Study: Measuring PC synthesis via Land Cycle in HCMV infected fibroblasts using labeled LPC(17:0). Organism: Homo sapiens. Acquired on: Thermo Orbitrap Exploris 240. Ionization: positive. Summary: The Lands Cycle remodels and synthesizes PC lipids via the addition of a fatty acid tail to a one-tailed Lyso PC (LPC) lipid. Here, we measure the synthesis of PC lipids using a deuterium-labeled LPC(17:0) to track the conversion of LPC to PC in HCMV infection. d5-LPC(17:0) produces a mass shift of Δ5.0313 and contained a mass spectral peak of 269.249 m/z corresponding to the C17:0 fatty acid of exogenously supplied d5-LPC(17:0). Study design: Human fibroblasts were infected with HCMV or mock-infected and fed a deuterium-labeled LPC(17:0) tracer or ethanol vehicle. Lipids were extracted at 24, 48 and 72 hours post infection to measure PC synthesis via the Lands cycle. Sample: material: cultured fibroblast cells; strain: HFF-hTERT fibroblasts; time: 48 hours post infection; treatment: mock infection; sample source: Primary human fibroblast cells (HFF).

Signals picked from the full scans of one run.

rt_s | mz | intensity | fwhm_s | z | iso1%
392 | 928.590 | 5.6e5 | 5 | 1 | 61
392 | 1026.693 | 5.4e5 | 5 | 1 | 63
392 | 684.457 | 4.6e5 | 6 | 1 | 43
392 | 1048.675 | 4.5e5 | 4 | 1 | 55
392 | 484.269 | 3.0e5 | 40 | - | -
392 | 866.575 | 2.9e5 | 6 | 1 | 42
392 | 832.240 | 2.8e5 | 30 | - | -
392 | 871.530 | 2.2e5 | 4 | 1 | 38
392 | 801.522 | 1.0e5 | 4 | - | -
392 | 366.373 | 5.0e5 | 6 | - | -
392 | 801.553 | 4.7e5 | 5 | 1 | 42
392 | 655.635 | 4.7e5 | 10 | 1 | 38
392 | 890.575 | 4.1e5 | 8 | 1 | 46
392 | 441.225 | 3.6e5 | 71 | - | -
392 | 885.645 | 2.8e5 | 4 | 1 | 88
392 | 788.477 | 2.2e5 | 11 | 1 | 48
392 | 359.205 | 1.9e5 | 13 | - | -
392 | 562.410 | 1.7e5 | 14 | - | -
392 | 483.272 | 1.6e5 | 67 | - | -
392 | 589.519 | 1.5e5 | 6 | - | -
392 | 274.274 | 1.3e5 | 12 | - | -
392 | 656.582 | 1.2e5 | 14 | - | -
392 | 760.547 | 1.2e5 | 13 | - | -
392 | 651.534 | 1.1e5 | 4 | - | -
392 | 521.456 | 1.1e5 | 5 | - | -
392 | 488.300 | 9.9e4 | 14 | - | -
393 | 741.551 | 7.8e5 | 5 | - | -
393 | 796.510 | 7.3e5 | 6 | - | -
393 | 875.648 | 6.5e5 | 4 | 1 | 55
393 | 774.530 | 6.3e5 | 6 | - | -
393 | 803.598 | 5.8e5 | 11 | - | -
393 | 760.512 | 4.0e5 | 13 | - | -
393 | 818.492 | 3.2e5 | 6 | - | -
393 | 844.510 | 3.0e5 | 6 | 1 | 59
393 | 811.482 | 2.6e5 | 9 | 1 | 66
393 | 835.560 | 2.4e5 | 3 | - | -
393 | 742.479 | 2.3e5 | 4 | - | -
393 | 711.587 | 2.3e5 | 3 | - | -
393 | 923.648 | 1.8e5 | 4 | - | -
393 | 844.613 | 1.7e5 | 3 | - | -
393 | 784.463 | 1.6e5 | 8 | - | -
393 | 503.356 | 1.6e5 | 4 | - | -
393 | 613.518 | 1.3e5 | 6 | - | -
393 | 831.695 | 1.3e5 | 8 | 1 | 72
393 | 448.269 | 1.2e5 | 8 | - | -
393 | 856.464 | 1.2e5 | 8 | - | -
393 | 866.491 | 9.7e4 | 3 | - | -
394 | 536.504 | 7.7e5 | 7 | 1 | 44
394 | 839.554 | 5.9e5 | 4 | 1 | 52
394 | 734.570 | 4.0e5 | 6 | - | -
394 | 762.564 | 3.8e5 | 6 | - | -
394 | 808.513 | 3.2e5 | 11 | - | -
394 | 520.363 | 2.9e5 | 11 | - | -
394 | 445.368 | 2.8e5 | 5 | 1 | 23
394 | 933.546 | 2.7e5 | 6 | - | -
394 | 727.006 | 1.9e5 | 5 | - | -
394 | 623.503 | 1.9e5 | 4 | - | -
394 | 963.746 | 1.6e5 | 4 | - | -
394 | 240.269 | 1.1e5 | 3 | - | -
394 | 419.243 | 9.9e4 | 14 | - | -
394 | 660.493 | 9.9e4 | 18 | - | -
394 | 492.424 | 8.5e4 | 3 | - | -
394 | 463.378 | 4.4e5 | 4 | - | -
394 | 915.723 | 3.7e5 | 3 | - | -
394 | 924.270 | 2.0e5 | 3 | - | -
394 | 1038.694 | 1.6e5 | 4 | - | -
394 | 830.494 | 1.6e5 | 13 | 1 | 53
394 | 861.632 | 1.5e5 | 4 | - | -
395 | 815.555 | 7.0e5 | 4 | 1 | 43
395 | 811.560 | 4.6e5 | 6 | 1 | 69
395 | 478.316 | 4.0e5 | 35 | - | -
395 | 599.504 | 2.9e5 | 6 | - | -
395 | 899.648 | 2.8e5 | 5 | - | -
395 | 802.499 | 2.4e5 | 4 | - | -
395 | 761.516 | 2.2e5 | 13 | - | -
395 | 528.406 | 2.0e5 | 7 | - | -
395 | 807.555 | 1.6e5 | 20 | - | -
395 | 842.591 | 1.5e5 | 8 | - | -
395 | 786.600 | 1.5e5 | 14 | - | -
395 | 782.532 | 1.4e5 | 9 | - | -
395 | 442.228 | 1.2e5 | 9 | - | -
395 | 816.514 | 2.8e5 | 7 | - | -
395 | 735.572 | 2.1e5 | 6 | - | -
395 | 763.568 | 1.9e5 | 4 | - | -
395 | 794.531 | 1.6e5 | 4 | - | -
396 | 700.254 | 1.5e5 | 9 | - | -
397 | 881.513 | 4.4e5 | 4 | 1 | 52
397 | 715.508 | 4.4e5 | 7 | - | -
397 | 905.512 | 4.1e5 | 4 | - | -
397 | 732.455 | 2.9e5 | 4 | 1 | 60
397 | 767.541 | 2.7e5 | 10 | - | -
397 | 938.669 | 2.7e5 | 4 | - | -
397 | 834.527 | 2.6e5 | 8 | - | -
397 | 404.207 | 2.6e5 | 13 | - | -
397 | 817.519 | 2.4e5 | 7 | - | -
397 | 469.365 | 2.2e5 | 4 | - | -
397 | 699.256 | 2.1e5 | 3 | - | -
397 | 787.560 | 1.8e5 | 4 | - | -
397 | 422.217 | 1.8e5 | 8 | - | -
397 | 764.577 | 1.6e5 | 9 | - | -
397 | 770.531 | 1.6e5 | 14 | - | -
397 | 484.384 | 1.5e5 | 6 | - | -
397 | 460.305 | 1.2e5 | 11 | - | -
397 | 1039.697 | 1.2e5 | 4 | - | -
397 | 616.463 | 1.2e5 | 13 | - | -
397 | 736.490 | 6.5e5 | 4 | 1 | 38
397 | 818.590 | 5.8e5 | 4 | 1 | 38
397 | 548.504 | 4.7e5 | 4 | 1 | 53
397 | 782.493 | 4.2e5 | 6 | 1 | 40
397 | 823.546 | 3.2e5 | 4 | - | -
397 | 768.494 | 2.7e5 | 7 | 1 | 38
397 | 814.490 | 2.4e5 | 6 | - | -
397 | 547.472 | 2.2e5 | 5 | - | -
397 | 739.509 | 2.1e5 | 9 | 2 | 81
397 | 724.489 | 2.1e5 | 4 | - | -
397 | 1277.772 | 2.1e5 | 4 | - | -
397 | 792.514 | 1.7e5 | 4 | - | -
397 | 848.541 | 1.2e5 | 4 | - | -
397 | 845.528 | 1.2e5 | 5 | - | -
398 | 829.679 | 2.1e5 | 8 | 1 | 51
398 | 888.496 | 2.1e5 | 5 | - | -
398 | 464.264 | 1.4e5 | 10 | - | -
398 | 802.567 | 1.2e5 | 3 | - | -
399 | 865.571 | 7.6e5 | 7 | 1 | 48
399 | 949.664 | 3.7e5 | 5 | - | -
399 | 837.498 | 3.6e5 | 6 | - | -
399 | 870.526 | 2.9e5 | 5 | 1 | 61
399 | 489.225 | 2.1e5 | 79 | - | -
399 | 758.473 | 1.7e5 | 4 | - | -
399 | 829.518 | 1.2e5 | 5 | - | -
399 | 448.350 | 1.1e5 | 6 | - | -
399 | 776.520 | 4.2e5 | 8 | - | -
399 | 810.478 | 2.5e5 | 6 | - | -
399 | 427.173 | 9.7e4 | 26 | - | -
400 | 738.549 | 4.7e5 | 4 | 1 | 41
400 | 716.567 | 3.7e5 | 3 | 1 | 52
400 | 753.021 | 2.4e5 | 6 | - | -
400 | 736.584 | 2.0e5 | 6 | - | -
400 | 722.568 | 1.2e5 | 4 | - | -
400 | 591.459 | 9.5e4 | 16 | - | -
401 | 846.526 | 7.3e5 | 4 | 1 | 47
401 | 715.575 | 5.4e5 | 8 | 1 | 49
401 | 712.491 | 4.9e5 | 6 | 1 | 63
401 | 798.504 | 2.9e5 | 3 | - | -
401 | 1209.783 | 2.6e5 | 4 | - | -
401 | 868.507 | 1.9e5 | 3 | - | -
401 | 698.556 | 1.7e5 | 4 | 1 | 64
401 | 842.519 | 1.7e5 | 6 | - | -
401 | 734.472 | 1.3e5 | 4 | - | -
401 | 437.273 | 1.3e5 | 42 | - | -
401 | 925.664 | 5.5e5 | 4 | - | -
401 | 824.545 | 4.8e5 | 4 | 1 | 44
401 | 871.698 | 4.3e5 | 3 | - | -
401 | 512.503 | 3.3e5 | 7 | - | -
401 | 822.524 | 2.7e5 | 3 | - | -
401 | 932.532 | 2.2e5 | 6 | - | -
401 | 548.467 | 2.2e5 | 8 | - | -
401 | 777.525 | 2.1e5 | 8 | - | -
401 | 1231.770 | 2.0e5 | 3 | - | -
402 | 907.528 | 4.6e5 | 6 | 1 | 65
402 | 911.552 | 3.6e5 | 4 | - | -
402 | 907.600 | 1.9e5 | 2 | - | -
402 | 466.259 | 1.8e5 | 18 | - | -
402 | 743.567 | 1.7e5 | 2 | - | -
402 | 373.044 | 4.3e5 | 2 | - | -
402 | 341.018 | 4.0e5 | 4 | - | -
402 | 809.573 | 2.7e5 | 6 | - | -
402 | 594.485 | 2.0e5 | 8 | - | -
402 | 901.515 | 1.7e5 | 2 | - | -
403 | 770.554 | 4.8e5 | 2 | - | -
403 | 774.505 | 3.9e5 | 5 | - | -
403 | 739.039 | 3.9e5 | 4 | 2 | 103
403 | 864.641 | 3.0e5 | 3 | - | -
403 | 810.528 | 2.9e5 | 3 | - | -
403 | 687.202 | 2.7e5 | 8 | - | -
403 | 377.215 | 2.1e5 | 2 | - | -
404 | 792.554 | 7.5e5 | 12 | - | -
404 | 1235.799 | 6.7e5 | 6 | 1 | 81
404 | 638.655 | 4.9e5 | 3 | - | -
404 | 1433.106 | 6.6e5 | 5 | 1 | 105
404 | 632.529 | 5.5e5 | 6 | - | -
404 | 723.049 | 5.2e5 | 6 | - | -
404 | 933.545 | 4.6e5 | 5 | - | -
405 | 787.527 | 5.8e5 | 9 | - | -
405 | 803.540 | 4.4e5 | 12 | - | -
405 | 1612.114 | 3.9e5 | 4 | - | -
405 | 209.117 | 3.0e5 | 60 | - | -
405 | 1421.107 | 7.2e5 | 3 | 1 | 55
405 | 1428.126 | 5.8e5 | 3 | 1 | 129
405 | 624.236 | 4.0e5 | 15 | - | -
406 | 746.531 | 4.1e5 | 4 | - | -
407 | 1180.326 | 4.1e5 | 2 | - | -
407 | 760.488 | 7.4e5 | 4 | - | -
407 | 795.567 | 6.0e5 | 7 | - | -
407 | 341.269 | 4.5e5 | 3 | - | -
407 | 834.585 | 4.1e5 | 5 | - | -
407 | 768.518 | 3.9e5 | 4 | - | -
407 | 989.688 | 3.9e5 | 2 | - | -
407 | 688.527 | 3.4e5 | 9 | - | -
407 | 809.575 | 3.0e5 | 4 | - | -
408 | 1052.710 | 5.6e5 | 4 | 1 | 78
408 | 907.653 | 4.8e5 | 4 | 1 | 89
408 | 1074.692 | 3.1e5 | 3 | - | -
409 | 682.561 | 6.9e5 | 4 | - | -
409 | 493.408 | 5.9e5 | 7 | - | -
409 | 572.488 | 7.7e5 | 7 | 1 | 38
409 | 764.534 | 4.4e5 | 3 | - | -
409 | 796.570 | 4.0e5 | 3 | - | -
409 | 583.508 | 3.5e5 | 4 | - | -
409 | 466.259 | 2.4e5 | 6 | - | -
410 | 727.039 | 5.2e5 | 6 | - | -
410 | 869.638 | 4.5e5 | 3 | - | -
410 | 478.389 | 3.1e5 | 6 | - | -
410 | 690.543 | 6.7e5 | 12 | - | -
410 | 897.546 | 6.4e5 | 6 | - | -
410 | 785.514 | 6.0e5 | 10 | - | -
410 | 797.511 | 5.7e5 | 5 | - | -
410 | 736.489 | 4.3e5 | 7 | - | -
410 | 1412.069 | 4.3e5 | 5 | - | -
410 | 484.269 | 3.2e5 | 9 | - | -
410 | 520.363 | 2.6e5 | 9 | - | -
411 | 772.548 | 6.6e5 | 7 | - | -
411 | 935.562 | 5.9e5 | 4 | 1 | 55
411 | 918.607 | 5.8e5 | 8 | 1 | 62
411 | 1283.797 | 5.5e5 | 5 | 1 | 66
411 | 766.596 | 5.3e5 | 5 | - | -
411 | 447.347 | 4.8e5 | 5 | - | -
411 | 875.565 | 4.3e5 | 4 | - | -
411 | 813.498 | 3.4e5 | 5 | - | -
411 | 653.551 | 2.9e5 | 4 | - | -
412 | 802.536 | 7.8e5 | 11 | - | -
412 | 735.573 | 6.2e5 | 3 | - | -
412 | 863.648 | 6.0e5 | 3 | - | -
412 | 804.611 | 5.8e5 | 5 | - | -
412 | 820.508 | 5.1e5 | 5 | - | -
412 | 612.183 | 3.0e5 | 4 | - | -
412 | 794.531 | 6.7e5 | 5 | - | -
412 | 849.575 | 6.5e5 | 4 | - | -
412 | 399.178 | 4.8e5 | 8 | - | -
412 | 441.225 | 4.0e5 | 5 | - | -
412 | 729.022 | 3.7e5 | 4 | - | -
412 | 761.221 | 3.4e5 | 10 | - | -
412 | 933.669 | 3.2e5 | 4 | - | -
412 | 806.494 | 2.5e5 | 3 | - | -
412 | 786.479 | 2.4e5 | 4 | - | -
413 | 832.241 | 2.9e5 | 5 | - | -
414 | 751.572 | 6.9e5 | 6 | 1 | 48
414 | 726.507 | 4.0e5 | 6 | - | -
414 | 404.207 | 2.6e5 | 4 | - | -
414 | 209.117 | 3.5e5 | 6 | - | -
415 | 909.670 | 7.6e5 | 4 | 1 | 68
415 | 858.525 | 4.8e5 | 6 | - | -
415 | 643.571 | 3.4e5 | 7 | - | -
415 | 818.531 | 3.2e5 | 4 | - | -
416 | 1249.815 | 7.0e5 | 6 | 1 | 84
416 | 742.028 | 6.8e5 | 2 | - | -
416 | 828.550 | 5.3e5 | 6 | - | -
417 | 559.475 | 4.6e5 | 7 | - | -
417 | 418.259 | 4.1e5 | 64 | - | -
418 | 1445.041 | 6.9e5 | 4 | - | -
418 | 818.570 | 6.0e5 | 7 | - | -
419 | 686.201 | 7.7e5 | 35 | - | -
419 | 1487.086 | 6.2e5 | 2 | 1 | 109
419 | 478.389 | 3.0e5 | 7 | - | -
419 | 549.487 | 7.1e5 | 6 | - | -
419 | 611.183 | 5.5e5 | 7 | - | -
419 | 825.543 | 5.5e5 | 2 | - | -
420 | 762.602 | 7.1e5 | 7 | - | -
420 | 1557.093 | 5.4e5 | 6 | 1 | 117
420 | 672.604 | 7.8e5 | 7 | - | -
420 | 867.586 | 7.3e5 | 3 | - | -
420 | 1121.314 | 7.2e5 | 4 | - | -
420 | 716.558 | 6.7e5 | 7 | - | -
420 | 1580.085 | 4.8e5 | 6 | - | -
420 | 385.346 | 4.8e5 | 4 | - | -
420 | 752.028 | 4.5e5 | 5 | - | -
421 | 756.041 | 5.9e5 | 6 | - | -
421 | 816.505 | 5.8e5 | 9 | - | -
422 | 828.549 | 5.9e5 | 7 | - | -
422 | 753.526 | 5.2e5 | 4 | - | -
424 | 1448.069 | 7.5e5 | 6 | - | -
425 | 839.562 | 7.7e5 | 12 | - | -
425 | 537.507 | 6.5e5 | 8 | - | -
427 | 714.543 | 7.7e5 | 14 | - | -
427 | 436.269 | 7.7e5 | 20 | - | -
427 | 1259.796 | 5.9e5 | 5 | - | -
427 | 1522.083 | 5.5e5 | 6 | - | -
427 | 698.254 | 3.9e5 | 10 | - | -
428 | 861.670 | 5.7e5 | 6 | - | -
428 | 484.269 | 5.2e5 | 11 | - | -
428 | 554.514 | 6.3e5 | 3 | - | -
429 | 1498.083 | 7.8e5 | 6 | 1 | 76
429 | 561.524 | 4.0e5 | 4 | - | -
430 | 524.503 | 7.5e5 | 4 | - | -
430 | 796.525 | 6.6e5 | 8 | - | -
430 | 418.259 | 6.1e5 | 13 | - | -
430 | 710.511 | 4.9e5 | 4 | - | -
430 | 903.596 | 4.5e5 | 4 | - | -
431 | 338.342 | 5.5e5 | 25 | - | -
431 | 285.298 | 5.0e5 | 6 | - | -
431 | 810.526 | 4.2e5 | 6 | - | -
431 | 781.051 | 3.9e5 | 2 | - | -
431 | 687.202 | 3.5e5 | 2 | - | -
432 | 854.567 | 6.4e5 | 7 | - | -
432 | 816.565 | 5.8e5 | 3 | - | -
432 | 399.178 | 4.1e5 | 14 | - | -
432 | 1357.834 | 5.1e5 | 5 | 1 | 103
433 | 791.590 | 6.6e5 | 5 | - | -
433 | 815.591 | 3.9e5 | 7 | - | -
433 | 1335.852 | 3.6e5 | 5 | 1 | 111
434 | 1504.132 | 4.7e5 | 6 | 1 | 73
434 | 803.591 | 4.5e5 | 6 | - | -
434 | 774.564 | 4.4e5 | 4 | - | -
434 | 632.570 | 4.2e5 | 6 | - | -
434 | 1548.103 | 4.1e5 | 4 | - | -
434 | 796.549 | 3.2e5 | 4 | - | -
434 | 541.538 | 2.5e5 | 6 | - | -
435 | 726.505 | 6.0e5 | 6 | - | -
435 | 810.501 | 4.0e5 | 5 | - | -
435 | 670.597 | 7.5e5 | 16 | - | -
435 | 1556.080 | 6.5e5 | 6 | 1 | 66
435 | 962.677 | 6.4e5 | 5 | 1 | 49
435 | 804.612 | 5.2e5 | 7 | - | -
435 | 967.633 | 5.1e5 | 4 | - | -
435 | 1524.100 | 4.9e5 | 5 | - | -
435 | 851.592 | 4.8e5 | 4 | - | -
435 | 625.519 | 4.6e5 | 9 | - | -
435 | 887.685 | 4.3e5 | 3 | - | -
435 | 540.535 | 4.1e5 | 4 | - | -
435 | 1580.103 | 3.7e5 | 5 | 1 | 69
435 | 1579.072 | 3.5e5 | 4 | - | -
435 | 761.219 | 2.2e5 | 4 | - | -
436 | 911.685 | 5.7e5 | 6 | - | -
436 | 867.658 | 5.3e5 | 5 | - | -
436 | 1532.073 | 4.4e5 | 3 | - | -
436 | 1080.740 | 2.8e5 | 3 | - | -
436 | 1289.846 | 2.0e5 | 3 | - | -
436 | 832.546 | 4.4e5 | 5 | - | -
437 | 503.107 | 7.6e5 | 4 | - | -
437 | 696.494 | 6.6e5 | 7 | 1 | 54
437 | 519.139 | 4.8e5 | 3 | - | -
437 | 805.616 | 4.1e5 | 6 | - | -
437 | 835.528 | 3.8e5 | 6 | - | -
437 | 730.572 | 3.5e5 | 13 | - | -
437 | 741.561 | 3.5e5 | 9 | - | -
437 | 832.239 | 3.1e5 | 6 | 1 | 70
437 | 874.553 | 2.7e5 | 5 | - | -
438 | 818.568 | 3.8e5 | 12 | - | -
438 | 929.695 | 4.4e5 | 2 | 1 | 84
439 | 891.680 | 6.0e5 | 6 | 1 | 47
439 | 728.604 | 4.8e5 | 3 | - | -
439 | 788.597 | 4.6e5 | 10 | - | -
439 | 737.532 | 3.1e5 | 3 | - | -
439 | 862.556 | 3.1e5 | 7 | - | -
439 | 851.560 | 3.0e5 | 3 | - | -
440 | 493.408 | 5.0e5 | 7 | - | -
440 | 1129.741 | 3.9e5 | 3 | - | -
440 | 419.316 | 2.9e5 | 10 | - | -
440 | 752.519 | 7.6e5 | 4 | - | -
440 | 858.600 | 7.5e5 | 7 | - | -
440 | 392.288 | 6.0e5 | 11 | - | -
440 | 780.586 | 3.8e5 | 6 | - | -
440 | 837.609 | 3.2e5 | 4 | - | -
440 | 1128.737 | 3.1e5 | 5 | - | -
441 | 778.538 | 6.8e5 | 6 | 1 | 59
441 | 745.559 | 6.4e5 | 6 | 2 | 115
441 | 1273.812 | 3.2e5 | 3 | - | -
441 | 740.556 | 7.5e5 | 10 | - | -
441 | 541.446 | 5.4e5 | 7 | - | -
441 | 828.574 | 4.5e5 | 7 | - | -
441 | 714.505 | 3.9e5 | 3 | - | -
441 | 531.445 | 3.4e5 | 10 | - | -
441 | 817.578 | 3.0e5 | 2 | - | -
442 | 585.483 | 7.8e5 | 4 | - | -
442 | 1518.146 | 6.9e5 | 6 | - | -
442 | 615.539 | 5.8e5 | 3 | - | -
442 | 778.606 | 5.1e5 | 4 | - | -
442 | 856.583 | 3.8e5 | 10 | - | -
442 | 1107.760 | 3.8e5 | 6 | - | -
443 | 1504.073 | 6.7e5 | 4 | - | -
443 | 478.316 | 5.6e5 | 10 | - | -
443 | 841.578 | 4.4e5 | 9 | - | -
443 | 847.608 | 3.2e5 | 6 | - | -
444 | 679.598 | 7.0e5 | 4 | - | -
444 | 1519.152 | 6.0e5 | 7 | - | -
444 | 770.059 | 5.5e5 | 2 | - | -
446 | 1298.095 | 7.3e5 | 3 | - | -
446 | 807.638 | 4.6e5 | 8 | - | -
446 | 1550.129 | 6.8e5 | 5 | - | -
446 | 564.516 | 5.4e5 | 4 | - | -
447 | 799.545 | 7.4e5 | 7 | - | -
447 | 819.661 | 7.0e5 | 4 | - | -
448 | 1490.906 | 5.4e5 | 4 | - | -
449 | 746.623 | 6.6e5 | 4 | - | -
449 | 838.558 | 7.6e5 | 4 | - | -
449 | 1333.833 | 6.3e5 | 3 | - | -
449 | 797.527 | 5.9e5 | 3 | - | -
449 | 760.221 | 5.7e5 | 12 | - | -
449 | 370.303 | 4.8e5 | 5 | - | -
451 | 713.532 | 6.3e5 | 5 | - | -
